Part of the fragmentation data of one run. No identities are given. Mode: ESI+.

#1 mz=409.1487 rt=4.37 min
Vs (over 50%): 409.1445
M (4 to 15%): 271.0959 303.1238 317.1058 331.1210 335.1234 345.1357 349.1366 363.1489 377.1314 377.1738 391.1388 391.1913
W (up to 4%): 245.1169 285.1117 301.1451 317.1413 331.1584 335.1581 345.1048 347.1461 365.1204

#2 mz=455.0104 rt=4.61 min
Vs (over 50%): 208.0776 248.0578 436.1849
S (15 to 50%): 56.9862 70.9075 94.0529 105.9394 125.0422 136.8541 147.1247 174.0916 176.9998 204.8691 220.9539 230.1192 377.1746 450.4592

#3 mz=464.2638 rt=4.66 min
Vs (over 50%): 234.1480 464.2655
S (15 to 50%): 358.1848
W (up to 4%): 100.0753 119.0846 187.8122 231.0834 254.1611 264.1581

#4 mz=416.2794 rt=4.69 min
Vs (over 50%): 398.2689
S (15 to 50%): 190.1582 274.2155
M (4 to 15%): 104.1069 130.0866 164.1439 177.1511 184.0729 185.1648 186.1679 310.1471 321.1334 353.1584 356.1583 370.1306 370.1666 380.2565 384.1513 384.2117 388.1799 398.1646 398.2335

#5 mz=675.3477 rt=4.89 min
Vs (over 50%): 675.3459
S (15 to 50%): 176.1063 601.3455
M (4 to 15%): 602.3484
W (up to 4%): 177.1112 184.0724 206.1167 234.1116

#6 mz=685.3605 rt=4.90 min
Vs (over 50%): 685.3597
M (4 to 15%): 184.0712
W (up to 4%): 60.0683 62.9890 68.0995 72.0339 86.0465 86.0956 94.0247 110.0581 133.1010 138.0644 223.2527 257.0211 459.7061 535.5776 579.6216

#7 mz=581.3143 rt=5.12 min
Vs (over 50%): 581.3158
M (4 to 15%): 103.0391 141.0655 545.2109 563.2311
W (up to 4%): 81.8908 97.0643 121.1003 129.0549 137.0598 141.0545 151.0745 165.0909 167.0118 167.0703 177.0912 181.0856 247.0957 280.0804 337.1061 445.1925 466.2506

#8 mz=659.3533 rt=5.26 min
Vs (over 50%): 659.3519
S (15 to 50%): 176.1063 585.3502
W (up to 4%): 206.1183 234.1122 313.6938 641.2516

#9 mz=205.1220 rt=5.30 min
Vs (over 50%): 205.1195
M (4 to 15%): 145.1006 159.1160 163.1110 177.0903 187.1109
W (up to 4%): 117.0691 119.0849 131.0849 135.0799 145.0643 147.0799 149.0592 149.0955 159.0799 161.0954 163.0750 173.0592 173.0959 177.0542 177.1267 187.0744

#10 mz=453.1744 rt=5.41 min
Vs (over 50%): 453.1700
M (4 to 15%): 407.1701 409.1417 415.3017 421.1496 435.1569
W (up to 4%): 177.0901 189.0916 193.0857 203.1064 217.1211 227.1058 287.1276 297.1117 315.1225 347.1513 371.1460 375.1441 391.1701 393.1565 403.1431 435.2070

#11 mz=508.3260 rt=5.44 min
Vs (over 50%): 490.3144 508.3291
S (15 to 50%): 434.3245
M (4 to 15%): 110.0958 472.3029
W (up to 4%): 491.3157

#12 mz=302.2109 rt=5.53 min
Vs (over 50%): 302.2098
W (up to 4%): 146.0956 217.1063 242.0792 242.1160 256.1325 270.0749 270.1090 270.1852 274.1248 282.0113 284.0900 284.1305 284.1656 290.0149

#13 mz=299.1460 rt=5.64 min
Vs (over 50%): 299.1447
W (up to 4%): 197.0964 199.0719 211.1115 225.0918 225.1269 229.1218 239.0735 239.1077 239.1429 243.1018 243.1371 253.1222 253.1587 255.1365 257.1133 257.1515 271.0976 271.1303 271.1676 281.1134 281.1543

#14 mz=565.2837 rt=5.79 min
Vs (over 50%): 565.2881
S (15 to 50%): 127.0388 151.0752 533.1956
M (4 to 15%): 105.0697 119.0854 123.0802 133.1007 145.0498 147.0794 149.0960 163.1115 165.0907 167.0702 179.0697 181.0849 205.1230 233.0791 233.1161 241.1220 365.1723 547.1878

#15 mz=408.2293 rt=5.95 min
Vs (over 50%): 408.2281
W (up to 4%): 111.1075

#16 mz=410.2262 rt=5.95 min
Vs (over 50%): 410.2262
W (up to 4%): 129.0274 154.0856 164.1065 236.1634 310.1736 372.2520 373.2553

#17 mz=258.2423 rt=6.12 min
Vs (over 50%): 258.2418
M (4 to 15%): 258.2762
W (up to 4%): 258.0414

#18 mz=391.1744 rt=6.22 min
Vs (over 50%): 391.1705
M (4 to 15%): 149.0227 217.1214 243.1361 271.1322 285.1458 295.1311 299.1265 313.1418 317.1099 317.1410 327.1567 331.0022 331.1153 331.1520 341.1361 345.1689 355.1518 359.1100 359.1485 373.1613 373.1992

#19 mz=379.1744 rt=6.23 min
Vs (over 50%): 379.1704
M (4 to 15%): 213.1264 241.1219 255.1375 259.1313 269.1154 273.1092 273.1472 283.1319 287.1269 287.1617 301.1418 305.1370 315.1579 319.1166 319.1528 329.1375 333.1704 343.1513 347.1135 347.1460 361.1626

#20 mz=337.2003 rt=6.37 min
Vs (over 50%): 235.1320 337.2034
S (15 to 50%): 151.0747 277.1549 305.1501
M (4 to 15%): 97.0256 129.0519 189.1266 191.1423 207.1370 249.1106 305.1764 319.1547 319.1924
W (up to 4%): 217.1217

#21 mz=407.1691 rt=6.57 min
Vs (over 50%): 407.1640
M (4 to 15%): 241.1213 287.1256 315.1223 315.1587 329.1383 347.1446 375.1432 389.1504 389.1969
W (up to 4%): 143.1173 203.1068 227.1068 259.1330 269.1170 273.1118 297.1461 301.1440 333.1359 343.1839 363.1797 371.1834

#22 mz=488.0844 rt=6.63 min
Vs (over 50%): 488.0837
W (up to 4%): 96.9667 107.0843 111.1324 121.1007 145.8719 179.1050 225.9528 234.1192 246.2316 247.0508 280.6888 299.7216 303.9649 328.3409 348.3470 360.1765 365.1593 417.0351 442.8376 456.2091 481.3434

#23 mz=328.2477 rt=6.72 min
Vs (over 50%): 158.1169 328.2525
S (15 to 50%): 85.0278 99.0436 104.0701 140.1065 141.0908 176.1275 211.0957 269.1743 297.1849
M (4 to 15%): 95.0854 122.0598 123.0806 165.0909 268.1020 282.1541 299.2006 310.1477 310.1832 310.2381 311.2225

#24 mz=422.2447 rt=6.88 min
Vs (over 50%): 390.2176
S (15 to 50%): 391.2208 422.2431
M (4 to 15%): 354.2415

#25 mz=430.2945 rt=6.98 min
Vs (over 50%): 96.0801 430.2964
S (15 to 50%): 112.0751 235.1148 236.1177 237.1191
M (4 to 15%): 95.0489 107.0853 109.0646 109.1012 121.0646 121.1010 124.0751 126.0909 133.0414 138.1276 234.1109 370.1682 394.2710 412.1778 412.2145 412.2845

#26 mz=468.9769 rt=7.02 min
Vs (over 50%): 468.9760
M (4 to 15%): 169.0126 174.0669 175.0746
W (up to 4%): 186.0153 300.9709 324.0619 326.9502 342.0718

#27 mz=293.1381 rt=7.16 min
Vs (over 50%): 233.1163 243.1009 261.1113 293.1348
S (15 to 50%): 141.0541 165.0541 215.1060 219.1007 275.1263
M (4 to 15%): 97.0642 149.0591 161.0594 187.1107 191.1061 193.0490 193.0850 201.0903 205.0855 205.1219 219.1370 247.1302 275.1635

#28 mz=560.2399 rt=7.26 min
Vs (over 50%): 560.2384
M (4 to 15%): 456.2282 472.2231 500.2186 524.2625
W (up to 4%): 174.9971 184.0724 294.2225 324.9110 338.1870 358.4323 394.2386 400.3588 420.2539 430.2118 436.2471 442.8318 464.2369 473.2241 507.2469 528.2037 555.9236

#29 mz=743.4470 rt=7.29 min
Vs (over 50%): 743.4445
S (15 to 50%): 725.4337
M (4 to 15%): 212.1632 707.4200 726.4377
W (up to 4%): 150.8461 157.0992 313.7369 317.1754 336.7183 366.9070 368.7860 374.9084 416.3316 537.9531 689.4022 708.4135 728.7305

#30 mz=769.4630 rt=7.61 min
Vs (over 50%): 769.4603
S (15 to 50%): 709.4385 710.4420
M (4 to 15%): 200.2369 691.4256 751.4457
W (up to 4%): 104.1067 184.0732 673.4096 692.4241 752.4445

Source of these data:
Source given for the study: environmental samples
Instrument: LTQ Orbitrap Elite
Method: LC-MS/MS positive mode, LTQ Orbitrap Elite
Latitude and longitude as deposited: 32.58 N, 117.13 W
Site: Imperial Beach
Material: seawater or river water
Setting: surf zone
Extract: PPL solid-phase extraction
Study: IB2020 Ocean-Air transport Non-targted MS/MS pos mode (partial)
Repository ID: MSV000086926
